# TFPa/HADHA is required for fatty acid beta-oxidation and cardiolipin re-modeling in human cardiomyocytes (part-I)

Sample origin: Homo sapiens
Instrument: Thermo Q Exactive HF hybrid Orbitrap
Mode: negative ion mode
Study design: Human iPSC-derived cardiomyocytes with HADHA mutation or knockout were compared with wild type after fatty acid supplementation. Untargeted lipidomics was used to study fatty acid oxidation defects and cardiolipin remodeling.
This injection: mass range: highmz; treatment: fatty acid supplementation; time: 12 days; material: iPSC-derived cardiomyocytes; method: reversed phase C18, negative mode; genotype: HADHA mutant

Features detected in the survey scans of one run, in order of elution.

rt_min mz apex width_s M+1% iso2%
12.26 1381.4119 3.6e4 3 51 -
12.26 1436.1307 3.5e4 10 - -
12.26 1241.0432 3.5e4 7 - -
12.26 1362.0166 3.5e4 7 - -
12.26 1643.3580 3.4e4 17 - -
12.26 1280.0013 3.3e4 9 - -
12.26 1664.5394 3.1e4 2 - -
12.26 1467.0715 3.1e4 7 - -
12.26 1745.3749 2.9e4 5 - -
12.26 1440.5036 2.8e4 1 - -
12.26 1270.2625 2.8e4 3 - -
12.26 1337.3889 2.7e4 4 - -
12.26 1720.3594 2.7e4 2 93 -
12.26 1253.3234 2.7e4 1 - -
12.26 1422.0445 2.6e4 7 - -
12.26 1236.2949 2.5e4 8 95 -
12.26 1636.5143 2.5e4 2 125 106
12.26 1216.2110 2.5e4 3 - -
12.26 1535.2977 2.4e4 4 - -
12.26 1603.7444 2.4e4 6 - -
12.26 1229.0225 2.3e4 7 - -
12.26 1581.1350 2.3e4 11 - -
12.26 1278.3411 2.2e4 4 - -
12.27 1242.2286 2.4e4 4 70 -
12.27 1256.2379 2.3e4 4 - -
12.27 1503.2148 4.7e4 21 70 -
12.27 1357.1228 3.9e4 8 - -
12.27 1572.3187 3.1e4 8 - -
12.27 1642.3560 2.8e4 8 - -
12.27 1502.1382 2.7e4 9 - -
12.27 1722.3680 2.2e4 9 - -
12.28 1292.0276 1.8e5 10 - -
12.28 1294.0276 1.6e5 10 65 28
12.28 1667.3932 1.3e5 21 - -
12.28 1364.0728 1.2e5 11 99 101
12.28 1389.0486 1.1e5 13 73 49
12.28 1229.9801 9.7e4 14 103 69
12.28 1402.1325 8.8e4 17 58 28
12.28 1434.1225 8.5e4 9 - -
12.28 1238.0371 8.0e4 9 - -
12.28 1629.7698 7.6e4 7 61 -
12.28 1375.1457 7.3e4 7 31 -
12.28 1477.1183 6.1e4 11 - -
12.28 1316.0779 5.8e4 8 - -
12.28 1642.7837 5.7e4 8 - -
12.28 1320.0506 5.5e4 11 - -
12.28 1240.0398 5.2e4 8 - -
12.28 1320.9736 5.0e4 14 - -
12.28 1685.4103 5.0e4 21 89 -
12.28 1266.3413 5.0e4 5 63 -
12.28 1523.1813 4.9e4 9 - -
12.28 1363.0178 4.8e4 7 - -
12.28 1239.3172 4.6e4 4 42 -
12.28 1546.2440 4.3e4 12 - -
12.28 1392.0811 4.1e4 11 - -
12.28 1613.2728 4.0e4 7 - -
12.28 1544.2417 3.7e4 11 - -
12.28 1302.0585 3.6e4 15 - -
12.28 1344.1118 3.5e4 17 57 -
12.28 1412.0999 3.5e4 9 58 -
12.28 1318.0815 3.5e4 5 - -
12.28 1614.7511 3.4e4 7 - -
12.28 1616.7586 3.3e4 4 - -
12.28 1252.3272 3.2e4 4 87 -
12.28 1868.5716 3.1e4 15 - -
12.28 1702.3339 3.0e4 8 - -
12.28 1570.3155 2.9e4 8 - -
12.28 1547.2049 2.9e4 3 - -
12.28 1298.0074 2.8e4 4 - -
12.28 1380.4176 2.8e4 4 - -
12.28 1644.3574 2.7e4 8 - -
12.28 1848.5547 2.6e4 8 - -
12.28 1336.3840 2.6e4 4 - -
12.28 1437.1221 2.4e4 3 - -
12.28 1600.1661 2.2e4 3 - -
12.28 1257.2509 2.2e4 4 109 -
12.28 1378.4288 2.2e4 6 - -
12.28 1462.3124 4.3e4 2 143 68
12.29 1506.3354 2.6e4 1 126 -
12.29 1418.1487 2.3e4 9 - -
12.29 1244.2411 2.2e4 9 - -
12.31 1512.3481 1.6e5 2 51 18
12.31 1280.3586 5.7e4 3 72 28
12.31 1644.7906 5.3e4 7 - -
12.31 1306.3708 4.3e4 4 107 -
12.31 1208.2630 3.2e4 5 84 -
12.31 1294.3730 3.0e4 8 85 -
12.31 1298.2946 2.4e4 6 - -
12.31 1379.4301 2.2e4 5 - -
12.31 1256.2543 2.2e4 3 - -
12.34 1322.4056 4.4e4 5 65 32
12.34 1348.4196 3.4e4 4 103 -
12.34 1251.3104 2.2e4 8 - -
12.35 1552.3873 4.2e4 1 143 -
12.35 1563.4051 1.1e5 2 59 -
12.36 1562.4019 8.8e4 2 - -
12.36 1579.4262 7.1e4 2 41 -
12.36 1565.4107 2.7e4 2 - -
12.36 1684.8306 5.4e4 6 116 78
12.36 1364.4532 3.7e4 5 81 42
12.36 1214.2365 3.3e4 3 83 -
12.36 1336.4210 2.5e4 6 85 39
12.36 1250.3085 2.3e4 3 - -
12.36 1300.3061 2.3e4 9 - -
12.36 1292.3574 2.3e4 4 - -
12.36 1547.2116 2.2e4 2 99 -
12.37 1228.2498 5.5e4 4 98 -
12.37 1670.8148 5.2e4 7 127 69
12.37 1242.2657 5.2e4 4 - -
12.37 1350.4343 3.4e4 7 84 -
12.37 1392.4813 3.3e4 7 - -
12.37 1220.2245 3.3e4 4 - -
12.37 1390.4670 3.2e4 3 - -
12.37 1206.2087 3.0e4 3 88 38
12.37 1656.7996 2.4e4 8 138 86
12.37 1283.2968 2.2e4 3 - -
12.37 1340.3429 2.3e4 5 89 -
12.38 1391.4700 3.7e4 3 - -
12.38 1631.4670 3.3e4 2 - -
12.39 1630.4644 2.5e4 2 - -
12.39 1632.4697 2.3e4 2 - -
12.39 1644.4816 5.2e4 2 149 87
12.39 1254.3104 2.5e4 4 87 -
12.40 1270.2970 6.6e4 4 96 -
12.40 1243.2677 5.2e4 5 - -
12.40 1256.2818 4.5e4 4 95 -
12.40 1221.2271 2.6e4 4 - -
12.40 1230.2561 4.2e4 7 - -
12.40 1406.5007 3.4e4 5 - -
12.40 1202.2276 3.4e4 4 81 -
12.40 1432.5152 3.0e4 3 118 -
12.40 1378.4670 2.4e4 7 85 -
12.41 1284.3124 5.1e4 5 101 -
12.41 1216.2437 4.6e4 4 - -
12.41 1262.2708 3.0e4 5 91 -
12.41 1547.2341 2.5e4 8 - -
12.41 1393.4867 2.5e4 7 - -
12.41 1231.2614 2.2e4 7 85 49
12.41 1407.5057 3.0e4 3 - -
12.41 1234.2394 2.7e4 3 - -
12.41 1248.2551 4.3e4 3 70 26
12.41 1434.5288 3.0e4 7 75 -
12.41 1504.2184 2.7e4 3 - -
12.42 1217.2488 4.3e4 4 72 46
12.42 1296.3556 2.3e4 3 - -
12.42 1298.3284 4.5e4 4 - -
12.42 1475.5657 2.3e4 4 - -
12.45 1448.5480 2.8e4 5 116 57
12.45 1312.3440 6.6e4 4 103 67
12.45 1258.2890 5.9e4 4 80 73
12.45 1626.3460 5.8e4 22 - -
12.45 1326.3587 5.6e4 4 125 -
12.45 1244.2728 5.4e4 5 77 66
12.45 1272.3027 4.6e4 6 68 44
12.45 1545.2462 4.4e4 12 - -
12.45 1299.3300 4.2e4 5 - -
12.45 1304.3180 3.8e4 3 77 29
12.45 1290.3015 3.7e4 4 89 40
12.45 1502.2048 2.6e4 4 - -
12.45 1698.8460 2.3e4 6 126 83
12.45 1547.2172 2.2e4 2 - -
12.45 1462.5645 2.2e4 4 96 38
12.46 1286.3191 7.0e4 4 78 51
12.46 1300.3354 5.5e4 4 - -
12.46 1726.8775 5.4e4 5 119 72
12.46 1340.3740 5.2e4 3 94 -
12.46 1368.4038 4.9e4 5 - -
12.46 1712.8622 4.7e4 7 128 86
12.46 1849.5585 4.0e4 12 - -
12.46 1332.3478 3.6e4 4 - -
12.46 1614.2722 3.6e4 4 - -
12.46 1490.5954 3.1e4 3 107 49
12.46 1589.2826 2.8e4 7 - -
12.46 1547.2393 2.8e4 5 - -
12.46 1476.5769 2.7e4 6 82 -
12.46 1504.2083 2.7e4 3 71 -
12.46 1338.4032 2.6e4 2 84 -
12.46 1851.5605 2.5e4 6 - -
12.46 1516.6108 2.4e4 3 122 -
12.46 1354.3903 6.7e4 3 98 -
12.46 1303.3345 2.5e4 5 - -
12.46 1318.3318 2.2e4 3 80 -
12.46 1754.9098 3.6e4 6 145 94
12.46 1981.6631 2.5e4 11 - -
12.46 1352.4192 2.4e4 3 - -
12.46 1740.8934 2.3e4 5 121 82
12.47 1302.3381 3.5e4 4 - -
12.47 1333.3501 3.1e4 4 43 -
12.48 1347.3666 2.6e4 4 45 -
12.49 1280.3842 8.6e4 4 - -
12.49 1328.3652 5.7e4 5 68 65
12.49 1369.4071 5.5e4 5 - -
12.49 1396.4387 5.3e4 4 106 -
12.49 1301.3408 4.3e4 4 - -
12.49 1382.4192 4.2e4 5 98 -
12.49 1356.3955 4.1e4 6 - -
12.49 1410.4509 4.0e4 5 - -
12.49 1768.9249 3.8e4 6 132 85
12.49 1346.3647 3.2e4 4 - -
12.49 1254.3557 2.2e4 4 - -
